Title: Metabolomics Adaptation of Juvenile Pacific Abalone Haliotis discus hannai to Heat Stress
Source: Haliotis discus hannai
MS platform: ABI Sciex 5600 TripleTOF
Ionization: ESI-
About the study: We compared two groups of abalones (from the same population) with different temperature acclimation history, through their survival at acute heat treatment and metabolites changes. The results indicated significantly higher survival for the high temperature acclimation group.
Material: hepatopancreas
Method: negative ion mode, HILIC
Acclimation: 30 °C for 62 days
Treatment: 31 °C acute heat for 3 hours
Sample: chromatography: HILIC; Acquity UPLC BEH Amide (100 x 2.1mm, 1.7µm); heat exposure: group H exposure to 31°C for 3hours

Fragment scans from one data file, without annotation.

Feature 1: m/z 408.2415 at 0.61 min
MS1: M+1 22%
strong (>30%): 79.957 390.263
medium (5-30%): 106.978 124.005

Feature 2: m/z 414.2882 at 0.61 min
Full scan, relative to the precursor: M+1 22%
strong (>30%): 408.221

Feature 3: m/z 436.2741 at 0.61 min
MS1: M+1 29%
strong (>30%): 61.986 414.263
medium (5-30%): 59.015 79.957 80.963 96.958 119.973 124.010 150.018 351.204 362.237

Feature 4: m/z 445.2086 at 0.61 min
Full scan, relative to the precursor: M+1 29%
strong (>30%): 59.014
medium (5-30%): 436.242

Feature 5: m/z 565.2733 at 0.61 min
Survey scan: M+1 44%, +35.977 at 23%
strong (>30%): 360.207 521.247 547.237
medium (5-30%): 59.012 153.980 161.045 162.056 171.012 269.126 359.197 362.232 386.179 390.263 398.184 399.191 404.188 493.215
weak (<5%): 80.967 119.977 148.045 160.041 239.155 241.008 267.110 285.121 358.183 400.200 503.243

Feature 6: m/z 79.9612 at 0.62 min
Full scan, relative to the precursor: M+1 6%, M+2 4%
strong (>30%): 79.960
medium (5-30%): 63.966

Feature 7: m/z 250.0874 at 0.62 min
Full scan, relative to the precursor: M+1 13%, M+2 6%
strong (>30%): 79.957 124.008
medium (5-30%): 41.997 80.964 106.981 142.089 236.059
weak (<5%): 78.987 121.993 177.018 234.114

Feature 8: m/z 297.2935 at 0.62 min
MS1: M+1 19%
strong (>30%): 61.989 96.956 173.073 183.010
medium (5-30%): 79.960 80.966 83.050 113.028 119.977 124.007 131.038 136.078 137.095 138.969 146.060 149.006 153.049 167.106 170.005 171.101 179.143 184.021 223.135 250.142 251.235 271.061 279.229 281.012

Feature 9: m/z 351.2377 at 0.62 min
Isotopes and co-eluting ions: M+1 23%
strong (>30%): 79.956 94.979
medium (5-30%): 80.964 333.201
weak (<5%): 61.988 96.960 255.224 297.143 297.276

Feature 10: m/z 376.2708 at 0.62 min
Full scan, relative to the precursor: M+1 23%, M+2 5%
strong (>30%): 79.958 119.974 351.215
medium (5-30%): 80.966 106.980 124.007 310.266 312.290

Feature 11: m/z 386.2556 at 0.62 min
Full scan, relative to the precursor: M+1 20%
strong (>30%): 79.955 124.007 376.252
medium (5-30%): 106.980

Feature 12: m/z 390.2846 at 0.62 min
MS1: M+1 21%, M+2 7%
strong (>30%): 386.231
medium (5-30%): 59.012 79.957 80.967
weak (<5%): 61.986 81.952 106.980 124.005 346.239

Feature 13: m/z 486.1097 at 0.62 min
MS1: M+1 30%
strong (>30%): 96.958 240.997 390.265
medium (5-30%): 61.989 119.976 362.237 388.247
weak (<5%): 79.957 106.983 122.976 166.961 222.992 244.080 286.083 316.098 339.987 353.113 406.142 484.570

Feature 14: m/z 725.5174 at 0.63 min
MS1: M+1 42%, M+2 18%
strong (>30%): 362.235
medium (5-30%): 615.400
weak (<5%): 539.359 557.349 597.391

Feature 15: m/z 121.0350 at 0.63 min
strong (>30%): 79.957 80.957 92.027 121.031
medium (5-30%): 59.014 91.019 93.036 95.016 108.022
weak (<5%): 41.003 70.004

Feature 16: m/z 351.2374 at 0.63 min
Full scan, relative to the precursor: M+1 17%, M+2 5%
strong (>30%): 94.979
medium (5-30%): 79.958 80.964 333.209
weak (<5%): 124.007

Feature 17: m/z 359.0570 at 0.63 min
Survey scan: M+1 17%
strong (>30%): 165.018 193.014 351.221
medium (5-30%): 137.023 167.033 273.036
weak (<5%): 94.982 149.023 229.054 234.015 297.039 333.212 341.035

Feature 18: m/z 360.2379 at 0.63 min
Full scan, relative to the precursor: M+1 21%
strong (>30%): 79.956 80.964 106.981 124.007 165.020 193.010 194.015
medium (5-30%): 166.016

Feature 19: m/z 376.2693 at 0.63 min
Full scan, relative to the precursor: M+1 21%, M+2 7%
strong (>30%): 360.224
medium (5-30%): 79.960 119.974 124.005 332.220
weak (<5%): 80.968 106.981 281.010

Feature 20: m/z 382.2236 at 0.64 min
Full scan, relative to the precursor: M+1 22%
strong (>30%): 79.957 106.980 124.005 376.250
medium (5-30%): 80.966 286.104

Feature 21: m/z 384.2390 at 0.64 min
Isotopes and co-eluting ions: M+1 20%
strong (>30%): 79.956 106.981 382.202
medium (5-30%): 80.966 124.007

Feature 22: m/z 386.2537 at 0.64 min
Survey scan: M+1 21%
strong (>30%): 384.215
medium (5-30%): 79.956
weak (<5%): 106.977 124.005

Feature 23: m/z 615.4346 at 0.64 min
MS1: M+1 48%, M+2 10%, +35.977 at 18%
strong (>30%): 361.246 417.082 557.363
medium (5-30%): 57.039 79.957 83.051 87.044 119.984 121.030 137.097 145.102 163.112 169.096 179.108 195.105 207.141 277.197 307.119 319.109 335.288 343.242 401.278 403.259 419.295 461.300 539.350 579.377 597.396

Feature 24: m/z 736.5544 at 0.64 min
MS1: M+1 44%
strong (>30%): 557.350 615.411
medium (5-30%): 153.977 351.221 362.235 384.226 419.290 539.360 579.384 700.431

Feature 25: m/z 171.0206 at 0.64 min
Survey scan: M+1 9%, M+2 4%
strong (>30%): 79.960 107.050
weak (<5%): 106.043

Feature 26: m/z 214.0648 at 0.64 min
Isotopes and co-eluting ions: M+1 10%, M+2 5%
strong (>30%): 79.957
medium (5-30%): 80.966 106.984 171.014
weak (<5%): 94.982 106.069

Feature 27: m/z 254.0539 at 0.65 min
strong (>30%): 124.002
medium (5-30%): 61.990 65.997 68.017 79.960 80.964 93.974 96.013 96.959 126.911 131.035 146.057 154.014 174.051 195.956 210.060 224.035
weak (<5%): 42.001 82.962 106.977 112.007 128.075 139.117 156.047 169.978 172.078 173.059 176.985

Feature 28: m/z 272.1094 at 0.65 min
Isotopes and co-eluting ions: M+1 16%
strong (>30%): 164.108
medium (5-30%): 79.956 80.964
weak (<5%): 106.980 126.005 135.069

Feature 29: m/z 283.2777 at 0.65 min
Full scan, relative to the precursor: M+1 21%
strong (>30%): 164.108
medium (5-30%): 59.015 61.994 79.956 80.968 96.963 123.009 175.059 184.993 211.110 219.042 225.084 226.050 268.085 272.097
weak (<5%): 68.995 74.992 81.954 83.050 109.049 112.012 119.016 124.008 126.001 133.998 135.061 136.005 137.989

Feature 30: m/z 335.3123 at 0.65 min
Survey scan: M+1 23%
strong (>30%): 79.957 106.978 317.284

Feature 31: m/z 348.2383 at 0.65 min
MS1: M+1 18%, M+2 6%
strong (>30%): 335.293
medium (5-30%): 79.956
weak (<5%): 106.980 124.005

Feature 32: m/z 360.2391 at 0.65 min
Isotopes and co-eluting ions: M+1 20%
strong (>30%): 348.219
medium (5-30%): 59.013 79.955 80.963 106.981 124.004 165.018 166.025 193.014 230.019 294.243
weak (<5%): 96.957 119.979 150.015 194.017 300.016

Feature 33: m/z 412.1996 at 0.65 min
strong (>30%): 360.216
medium (5-30%): 59.014 61.990 79.957 80.967 106.980 124.007 215.069 216.062 250.082 274.078 320.230 332.091 376.001 383.901 394.160
weak (<5%): 126.007 150.018 165.016 166.029 178.020 188.045 197.083 201.058 203.026 231.128 244.999 246.092

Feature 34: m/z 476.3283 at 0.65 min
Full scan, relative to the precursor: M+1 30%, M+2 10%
strong (>30%): 179.995 283.262

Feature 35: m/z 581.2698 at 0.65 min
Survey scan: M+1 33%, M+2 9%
strong (>30%): 476.304
medium (5-30%): 313.120 420.188
weak (<5%): 339.135 418.182 563.228

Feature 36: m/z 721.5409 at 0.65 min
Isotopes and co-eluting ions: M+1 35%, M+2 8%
strong (>30%): 255.233
weak (<5%): 483.269

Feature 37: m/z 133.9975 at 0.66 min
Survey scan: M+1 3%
strong (>30%): 79.957 80.967

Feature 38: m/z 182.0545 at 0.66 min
strong (>30%): 108.043 138.056
medium (5-30%): 92.050 120.040 123.032
weak (<5%): 79.957 80.966 107.038 110.057 122.029

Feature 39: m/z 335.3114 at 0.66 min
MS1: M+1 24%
strong (>30%): 79.957 80.963 106.981 317.274

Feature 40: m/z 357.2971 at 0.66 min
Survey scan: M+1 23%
strong (>30%): 335.292
medium (5-30%): 59.015 209.152 277.068
weak (<5%): 71.014 79.956 80.967 83.050 124.008 127.075 135.116 154.102 169.125 181.122 182.125 248.968 249.187 259.166 273.185 277.222 279.231 311.287 313.279 339.155 339.274 355.269

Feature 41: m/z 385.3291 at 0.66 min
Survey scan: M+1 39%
strong (>30%): 267.195 293.169 357.277
medium (5-30%): 59.014 249.183 275.167 311.188
weak (<5%): 79.955 80.966 91.041 96.958 106.983 124.008 161.045 183.022 190.997 193.018 195.136 199.009 235.166 237.186 241.001 257.048 266.952 277.115 278.023 279.224 367.213

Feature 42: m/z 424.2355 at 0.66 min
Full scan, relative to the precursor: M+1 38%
strong (>30%): 79.958 267.197
medium (5-30%): 59.016 80.967 96.958 106.984 124.013 150.023 150.994 165.009 178.018 192.029 198.997 217.106 227.027 232.054 233.070 272.099 276.103 285.111 293.171 310.103 313.983 324.131 349.962 351.955 385.163 385.304

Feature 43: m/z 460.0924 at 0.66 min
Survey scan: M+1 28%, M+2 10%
strong (>30%): 96.957 241.003
medium (5-30%): 124.005 380.116 424.215
weak (<5%): 79.956 218.059 263.140 400.121 403.262

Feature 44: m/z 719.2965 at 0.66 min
strong (>30%): 253.219 255.231
weak (<5%): 409.227

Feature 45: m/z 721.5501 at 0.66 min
strong (>30%): 255.242
weak (<5%): 465.259 483.272

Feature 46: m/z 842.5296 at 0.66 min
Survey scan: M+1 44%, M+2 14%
strong (>30%): 255.233 721.503
medium (5-30%): 119.976

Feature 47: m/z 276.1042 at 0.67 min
strong (>30%): 79.958 80.967 124.010 232.101
weak (<5%): 106.980 121.993 133.995 168.105

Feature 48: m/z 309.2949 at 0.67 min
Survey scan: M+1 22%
strong (>30%): 309.280

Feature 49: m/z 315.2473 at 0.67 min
strong (>30%): 309.277

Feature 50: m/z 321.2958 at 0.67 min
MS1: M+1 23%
strong (>30%): 79.957 80.966 96.958
medium (5-30%): 91.058 106.980 124.007 125.035 150.022 195.003 241.060 247.034 315.234
weak (<5%): 42.002 44.997 59.012 78.963 81.954 82.963 84.018 94.984 99.010 123.023 137.993 155.083 161.033 174.032 184.999 191.082

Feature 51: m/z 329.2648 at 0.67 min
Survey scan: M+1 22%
strong (>30%): 59.014 285.256
medium (5-30%): 71.012 83.049 121.101 127.074 135.116 177.093 181.120 191.105 195.136 205.127 209.154 221.154 231.213 251.201 257.222 259.166 311.233 327.225
weak (<5%): 41.004 67.055 113.059 155.105 167.108 189.166 245.151 249.054
